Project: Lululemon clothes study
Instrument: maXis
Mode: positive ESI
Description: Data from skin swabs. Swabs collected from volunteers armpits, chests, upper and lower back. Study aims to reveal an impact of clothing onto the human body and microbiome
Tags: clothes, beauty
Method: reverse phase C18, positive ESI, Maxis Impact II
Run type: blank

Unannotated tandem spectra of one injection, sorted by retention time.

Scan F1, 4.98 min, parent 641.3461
MZ <- c(641.355, 227.125, 639.345, 125.096, 504.246, 453.151, 207.101, 265.100, 353.189, 378.225)
i <- c(100, 47, 40, 30, 25, 24, 23, 23, 23, 23)

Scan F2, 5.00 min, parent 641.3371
MZ <- c(639.344, 567.276, 147.119, 227.133, 355.241, 263.077, 580.141, 225.109, 378.085, 185.092)
i <- c(100, 59, 57, 54, 51, 39, 39, 38, 37, 36)

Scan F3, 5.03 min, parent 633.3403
MZ <- c(227.124, 631.311, 631.364, 232.137, 569.349, 429.248, 419.248, 530.479, 631.268, 469.751)
i <- c(100, 80, 66, 58, 58, 55, 54, 54, 54, 53)

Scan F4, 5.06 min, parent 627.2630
MZ <- c(627.266, 245.069, 227.128, 625.321, 471.189, 453.178, 439.159, 263.084, 227.056, 213.043)
i <- c(100, 54, 41, 32, 26, 25, 22, 22, 21, 20)

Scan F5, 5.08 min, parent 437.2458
MZ <- c(435.269, 437.251, 435.201, 127.074, 237.063, 155.099, 239.097, 279.191, 175.113, 375.186)
i <- c(100, 69, 36, 35, 33, 31, 31, 28, 27, 27)

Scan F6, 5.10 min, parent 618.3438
MZ <- c(413.217, 227.126, 618.337, 615.367, 583.310, 565.287, 597.843, 616.377, 451.173, 183.117)
i <- c(100, 97, 87, 54, 48, 44, 44, 39, 38, 36)

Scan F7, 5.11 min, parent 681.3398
MZ <- c(681.343, 679.396, 679.334, 371.177, 184.073, 251.125, 678.407, 393.262, 463.213, 305.137)
i <- c(100, 44, 40, 24, 21, 21, 20, 18, 18, 17)

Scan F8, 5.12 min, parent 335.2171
MZ <- c(333.204, 264.778, 167.106, 245.144, 246.079, 235.087, 225.085, 307.137, 321.153, 223.094)
i <- c(100, 75, 61, 50, 50, 44, 43, 43, 43, 42)

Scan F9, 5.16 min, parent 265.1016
MZ <- c(265.104, 130.064, 245.118, 183.103, 253.260, 125.093, 179.139, 164.072, 231.176, 107.079)
i <- c(100, 19, 15, 14, 12, 11, 11, 10, 9, 8)

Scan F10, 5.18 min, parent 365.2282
MZ <- c(365.231, 123.040, 198.079, 299.170, 195.085, 180.997, 211.091, 363.286, 107.081, 310.199)
i <- c(100, 29, 21, 21, 20, 20, 20, 20, 19, 19)

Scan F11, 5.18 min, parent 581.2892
MZ <- c(581.290, 579.354, 335.226, 579.310, 405.236, 578.321, 365.221, 578.818, 195.127, 349.169)
i <- c(100, 51, 32, 29, 25, 24, 20, 20, 20, 20)

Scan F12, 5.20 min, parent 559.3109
MZ <- c(557.310, 227.130, 541.303, 385.221, 231.065, 523.301, 397.213, 538.335, 371.206, 559.313)
i <- c(100, 96, 75, 66, 62, 58, 57, 57, 51, 51)

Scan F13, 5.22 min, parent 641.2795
MZ <- c(641.288, 227.127, 453.179, 471.189, 245.072, 415.166, 301.094, 227.058, 639.330, 263.082)
i <- c(100, 54, 52, 23, 23, 17, 17, 13, 12, 12)

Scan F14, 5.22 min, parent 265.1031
MZ <- c(107.055, 205.113, 207.206, 111.083, 249.141, 176.116, 247.085, 166.083, 247.171, 135.116)
i <- c(100, 97, 89, 84, 76, 73, 73, 70, 65, 62)

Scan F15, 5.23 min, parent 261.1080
MZ <- c(261.111, 155.112, 226.091, 239.119, 141.091, 252.152, 170.051, 81.072, 230.103, 215.171)
i <- c(100, 26, 26, 24, 23, 23, 21, 19, 19, 19)

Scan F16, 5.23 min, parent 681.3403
MZ <- c(681.350, 184.076, 641.286, 605.328, 177.057, 125.094, 434.212, 473.251, 409.238, 363.184)
i <- c(100, 43, 27, 21, 20, 18, 18, 18, 17, 16)

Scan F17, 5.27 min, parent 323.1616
MZ <- c(323.163, 177.085, 321.208, 151.079, 105.075, 176.082, 191.108, 191.075, 145.056, 148.079)
i <- c(100, 30, 21, 17, 16, 15, 14, 14, 13, 12)

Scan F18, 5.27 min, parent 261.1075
MZ <- c(162.134, 243.070, 165.058, 227.169, 242.180, 251.144, 226.156, 243.202, 137.016)
i <- c(100, 89, 78, 75, 75, 69, 67, 61, 17)

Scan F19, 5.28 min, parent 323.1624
MZ <- c(323.165, 176.082, 133.067, 321.200, 259.165, 269.112, 216.097, 124.042, 151.078, 175.071)
i <- c(100, 86, 41, 37, 33, 33, 25, 24, 24, 23)

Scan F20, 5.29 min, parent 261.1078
MZ <- c(261.107, 221.123, 113.062, 159.105, 207.143, 217.082, 216.033, 253.111, 228.140, 259.086)
i <- c(100, 27, 25, 25, 24, 24, 23, 23, 20, 19)

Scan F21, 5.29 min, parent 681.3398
MZ <- c(681.350, 679.369, 679.458, 184.074, 279.155, 364.182, 565.328, 227.058, 209.118, 309.133)
i <- c(100, 71, 63, 56, 41, 35, 33, 32, 32, 31)

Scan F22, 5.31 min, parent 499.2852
MZ <- c(499.288, 453.241, 497.271, 101.074, 125.060, 111.081, 147.117, 259.243, 335.156, 274.031)
i <- c(100, 83, 41, 24, 24, 24, 24, 24, 24, 23)

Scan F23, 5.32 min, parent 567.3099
MZ <- c(567.316, 565.343, 411.239, 381.239, 263.105, 407.209, 149.065, 393.222, 565.294, 96.884)
i <- c(100, 46, 38, 32, 27, 27, 25, 24, 24, 23)

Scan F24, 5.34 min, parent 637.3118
MZ <- c(637.318, 449.210, 635.331, 635.376, 591.311, 451.252, 263.167, 217.155, 211.086, 205.107)
i <- c(100, 45, 39, 38, 32, 25, 23, 22, 21, 21)

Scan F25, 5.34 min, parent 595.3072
MZ <- c(595.311, 593.285, 593.332, 557.314, 592.393, 153.089, 398.195, 247.135, 289.186, 409.263)
i <- c(100, 29, 19, 17, 16, 15, 15, 14, 14, 13)

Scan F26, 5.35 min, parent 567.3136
MZ <- c(567.315, 565.337, 165.089, 188.081, 496.006, 95.048, 106.066, 279.189, 94.074, 541.322)
i <- c(100, 70, 45, 39, 39, 35, 34, 34, 33, 33)

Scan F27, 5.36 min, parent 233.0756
MZ <- c(233.079, 197.012, 208.036, 216.135, 213.145)
i <- c(100, 18, 15, 14, 11)

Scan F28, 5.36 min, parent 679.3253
MZ <- c(679.329, 337.108, 365.140, 175.098, 365.230, 491.225, 624.286, 363.206, 404.206, 171.099)
i <- c(100, 32, 23, 20, 16, 13, 12, 12, 12, 11)

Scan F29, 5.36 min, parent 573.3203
MZ <- c(337.105, 227.130, 415.240, 369.221, 261.112, 207.106, 171.105, 338.114, 537.306, 267.125)
i <- c(100, 63, 36, 35, 33, 29, 27, 27, 25, 24)

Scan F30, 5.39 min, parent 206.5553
MZ <- c(105.033, 197.012, 160.991, 106.038, 178.999, 195.057, 104.888, 184.004, 195.010, 196.987)
i <- c(100, 27, 23, 19, 19, 17, 13, 9, 8, 7)
